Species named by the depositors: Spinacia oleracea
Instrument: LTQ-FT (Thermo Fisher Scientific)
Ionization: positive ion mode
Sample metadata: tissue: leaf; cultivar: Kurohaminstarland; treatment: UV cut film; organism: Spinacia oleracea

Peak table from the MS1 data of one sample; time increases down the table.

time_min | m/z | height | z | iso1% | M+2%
19.09 | 1140.659 | 9.7e3 | - | - | -
19.18 | 614.857 | 1.8e4 | 2 | 63 | -
19.18 | 552.859 | 1.2e4 | - | - | -
19.21 | 1067.808 | 1.9e4 | - | - | -
19.21 | 1000.370 | 1.4e4 | - | - | -
19.21 | 551.353 | 1.4e4 | - | - | -
19.24 | 1067.472 | 2.4e4 | - | - | -
19.24 | 1141.330 | 1.5e4 | - | - | -
19.24 | 469.354 | 9.5e3 | - | - | -
19.24 | 308.001 | 8.3e3 | - | - | -
19.27 | 598.466 | 2.9e4 | - | - | -
19.27 | 598.324 | 2.2e4 | - | - | -
19.27 | 236.184 | 2.2e4 | - | - | -
19.27 | 813.304 | 1.5e4 | - | - | -
19.27 | 394.903 | 1.4e4 | - | - | -
19.27 | 502.601 | 1.4e4 | - | - | -
19.27 | 598.180 | 1.1e4 | - | - | -
19.27 | 830.331 | 9.0e3 | - | - | -
19.29 | 691.046 | 3.1e4 | - | - | -
19.29 | 521.525 | 3.0e4 | - | - | -
19.29 | 751.247 | 3.0e4 | - | - | -
19.29 | 552.841 | 2.6e4 | - | - | -
19.29 | 697.709 | 2.4e4 | 3 | 157 | -
19.29 | 789.762 | 2.3e4 | - | - | -
19.29 | 522.193 | 2.1e4 | - | - | -
19.29 | 347.808 | 2.1e4 | - | - | -
19.29 | 502.583 | 1.9e4 | - | - | -
19.29 | 359.734 | 1.9e4 | - | - | -
19.29 | 921.389 | 1.8e4 | - | - | -
19.29 | 789.788 | 1.8e4 | - | - | -
19.29 | 394.889 | 1.8e4 | - | - | -
19.29 | 598.754 | 1.8e4 | - | - | -
19.29 | 425.262 | 1.8e4 | - | - | -
19.29 | 460.702 | 1.6e4 | - | - | -
19.29 | 269.802 | 1.5e4 | - | - | -
19.29 | 595.097 | 1.5e4 | - | - | -
19.29 | 269.804 | 1.4e4 | - | - | -
19.29 | 521.188 | 1.4e4 | - | - | -
19.29 | 1048.723 | 1.3e4 | - | - | -
19.29 | 521.875 | 1.3e4 | - | - | -
19.29 | 368.561 | 1.3e4 | - | - | -
19.29 | 215.841 | 1.3e4 | - | - | -
19.29 | 521.708 | 1.3e4 | - | - | -
19.29 | 460.718 | 1.2e4 | - | - | -
19.29 | 179.869 | 1.1e4 | - | - | -
19.29 | 539.610 | 9.5e3 | - | - | -
19.29 | 134.902 | 9.2e3 | - | - | -
19.29 | 359.744 | 8.6e3 | - | - | -
19.29 | 541.616 | 8.6e3 | - | - | -
19.29 | 1043.429 | 8.1e3 | 3 | 94 | -
19.29 | 223.475 | 7.9e3 | - | - | -
19.32 | 691.059 | 3.1e4 | - | - | -
19.32 | 697.877 | 2.8e4 | 3 | 84 | -
19.32 | 789.775 | 2.6e4 | - | - | -
19.32 | 394.894 | 2.5e4 | - | - | -
19.32 | 460.711 | 2.3e4 | - | - | -
19.32 | 502.591 | 2.3e4 | - | - | -
19.32 | 1105.663 | 2.1e4 | - | - | -
19.32 | 425.271 | 2.0e4 | - | - | -
19.32 | 582.277 | 2.0e4 | 1 | 30 | -
19.32 | 988.706 | 1.9e4 | - | - | -
19.32 | 368.569 | 1.8e4 | - | - | -
19.32 | 743.118 | 1.8e4 | - | - | -
19.32 | 742.868 | 1.7e4 | 2 | 92 | -
19.32 | 547.240 | 1.4e4 | - | - | -
19.32 | 539.590 | 1.3e4 | - | - | -
19.32 | 1042.960 | 1.2e4 | 3 | 143 | -
19.32 | 345.534 | 1.1e4 | - | - | -
19.32 | 179.869 | 1.1e4 | - | - | -
19.32 | 1049.389 | 1.0e4 | - | - | -
19.32 | 359.730 | 9.6e3 | - | - | -
19.32 | 378.030 | 8.8e3 | - | - | -
19.32 | 325.209 | 8.6e3 | - | - | -
19.32 | 154.173 | 8.3e3 | - | - | -
19.35 | 420.187 | 2.9e4 | - | - | -
19.35 | 889.265 | 2.5e4 | 1 | 27 | -
19.38 | 350.117 | 2.1e4 | 1 | 27 | -
19.38 | 552.860 | 1.8e4 | - | - | -
19.42 | 1081.732 | 2.6e4 | 3 | 102 | -
19.42 | 712.304 | 1.9e4 | - | - | -
19.42 | 695.277 | 1.4e4 | - | - | -
19.42 | 1082.735 | 1.4e4 | - | - | -
19.42 | 551.854 | 9.4e3 | - | - | -
19.45 | 381.036 | 9.2e3 | - | - | -
19.48 | 1123.682 | 1.2e4 | - | - | -
19.51 | 551.353 | 8.2e3 | - | - | -
19.54 | 1024.382 | 2.8e4 | 3 | 96 | -
19.54 | 540.613 | 2.6e4 | 3 | 91 | -
19.54 | 236.184 | 1.7e4 | - | - | -
19.54 | 1049.055 | 1.5e4 | - | - | -
19.54 | 521.203 | 1.2e4 | - | - | -
19.54 | 302.123 | 9.8e3 | - | - | -
19.57 | 1124.684 | 1.0e4 | - | - | -
19.61 | 1006.376 | 1.7e4 | 3 | 162 | -
19.61 | 665.976 | 1.6e4 | - | - | -
19.61 | 666.067 | 1.5e4 | - | - | -
19.61 | 814.080 | 1.3e4 | - | - | -
19.64 | 701.287 | 1.5e4 | - | - | -
19.64 | 995.270 | 1.5e4 | - | - | -
19.67 | 732.672 | 1.8e4 | - | - | -
19.67 | 714.252 | 1.0e4 | 1 | 42 | -
19.67 | 460.699 | 8.2e3 | - | - | -
19.70 | 377.042 | 2.6e4 | 1 | 10 | -
19.70 | 486.219 | 2.4e4 | - | - | -
19.70 | 819.221 | 2.0e4 | - | - | -
19.70 | 732.775 | 1.6e4 | - | - | -
19.70 | 732.473 | 1.4e4 | - | - | -
19.70 | 666.158 | 1.2e4 | - | - | -
19.70 | 732.873 | 1.1e4 | - | - | -
19.70 | 814.191 | 1.0e4 | - | - | -
19.70 | 610.644 | 9.7e3 | - | - | -
19.70 | 266.233 | 8.1e3 | - | - | -
19.70 | 610.213 | 7.5e3 | - | - | -
19.73 | 660.169 | 3.1e4 | - | - | -
19.73 | 659.668 | 2.9e4 | 3 | 193 | -
19.73 | 565.860 | 2.3e4 | - | - | -
19.73 | 792.404 | 1.5e4 | - | - | -
19.73 | 789.755 | 1.3e4 | - | - | -
19.73 | 1025.722 | 1.1e4 | - | - | -
19.73 | 607.203 | 1.1e4 | - | - | -
19.73 | 339.108 | 9.8e3 | - | - | -
19.73 | 637.272 | 8.0e3 | - | - | -
19.76 | 614.263 | 2.9e4 | - | - | -
19.76 | 552.838 | 2.5e4 | - | - | -
19.76 | 789.764 | 2.2e4 | - | - | -
19.76 | 394.889 | 2.1e4 | - | - | -
19.76 | 566.003 | 1.9e4 | - | - | -
19.76 | 791.398 | 1.8e4 | - | - | -
19.76 | 460.705 | 1.8e4 | - | - | -
19.76 | 425.264 | 1.8e4 | - | - | -
19.76 | 536.198 | 1.6e4 | - | - | -
19.76 | 368.563 | 1.4e4 | - | - | -
19.76 | 521.203 | 1.1e4 | - | - | -
19.76 | 325.204 | 8.0e3 | - | - | -
19.79 | 614.283 | 2.6e4 | - | - | -
19.79 | 610.728 | 1.2e4 | - | - | -
19.79 | 660.502 | 9.6e3 | - | - | -
19.79 | 1304.385 | 8.6e3 | - | - | -
19.82 | 368.583 | 1.7e4 | - | - | -
19.85 | 394.913 | 3.1e4 | - | - | -
19.85 | 327.687 | 1.6e4 | - | - | -
19.85 | 1107.817 | 1.1e4 | - | - | -
19.89 | 921.458 | 2.8e4 | - | - | -
19.89 | 707.171 | 2.6e4 | - | - | -
19.89 | 1474.298 | 2.6e4 | - | - | -
19.89 | 236.184 | 2.4e4 | - | - | -
19.92 | 502.606 | 3.1e4 | - | - | -
19.92 | 460.723 | 3.0e4 | - | - | -
19.92 | 425.281 | 2.9e4 | - | - | -
19.92 | 359.736 | 2.4e4 | - | - | -
19.92 | 1059.423 | 2.1e4 | - | - | -
19.92 | 460.714 | 2.0e4 | - | - | -
19.92 | 345.542 | 1.9e4 | - | - | -
19.92 | 681.530 | 1.8e4 | - | - | -
19.92 | 215.841 | 1.7e4 | - | - | -
19.92 | 514.746 | 1.5e4 | - | - | -
19.92 | 154.173 | 1.4e4 | - | - | -
19.92 | 642.882 | 1.2e4 | - | - | -
19.92 | 1136.087 | 1.0e4 | - | - | -
19.92 | 327.713 | 8.6e3 | - | - | -
19.95 | 500.533 | 3.0e4 | - | - | -
19.95 | 425.274 | 2.9e4 | - | - | -
19.95 | 333.469 | 2.8e4 | - | - | -
19.95 | 552.833 | 2.8e4 | - | - | -
19.95 | 539.599 | 2.7e4 | - | - | -
19.95 | 460.708 | 2.7e4 | - | - | -
19.95 | 269.803 | 2.6e4 | - | - | -
19.95 | 743.938 | 2.5e4 | - | - | -
19.95 | 1059.565 | 2.4e4 | - | - | -
19.95 | 502.581 | 2.4e4 | - | - | -
19.95 | 359.731 | 2.4e4 | - | - | -
19.95 | 269.800 | 2.4e4 | - | - | -
19.95 | 643.065 | 2.3e4 | - | - | -
19.95 | 460.700 | 2.3e4 | - | - | -
19.95 | 744.161 | 2.0e4 | - | - | -
19.95 | 215.842 | 2.0e4 | - | - | -
19.95 | 368.570 | 1.9e4 | - | - | -
19.95 | 836.928 | 1.9e4 | - | - | -
19.95 | 669.845 | 1.9e4 | - | - | -
19.95 | 179.869 | 1.8e4 | - | - | -
19.95 | 539.583 | 1.8e4 | - | - | -
19.95 | 669.946 | 1.8e4 | - | - | -
19.95 | 1000.754 | 1.8e4 | - | - | -
19.95 | 179.868 | 1.7e4 | - | - | -
19.95 | 223.477 | 1.3e4 | - | - | -
19.95 | 749.684 | 1.2e4 | - | - | -
19.95 | 836.805 | 1.1e4 | - | - | -
19.95 | 1059.709 | 1.1e4 | - | - | -
19.95 | 325.211 | 1.0e4 | - | - | -
19.95 | 1499.959 | 1.0e4 | - | - | -
19.95 | 378.030 | 1.0e4 | - | - | -
19.95 | 394.882 | 8.3e3 | - | - | -
19.97 | 461.166 | 2.8e4 | - | - | -
19.97 | 1154.758 | 2.6e4 | - | - | -
19.97 | 609.315 | 2.6e4 | - | - | -
19.97 | 500.853 | 2.5e4 | - | - | -
19.97 | 539.590 | 2.5e4 | - | - | -
19.97 | 539.606 | 2.4e4 | - | - | -
19.97 | 502.597 | 2.3e4 | - | - | -
19.97 | 500.365 | 2.2e4 | - | - | -
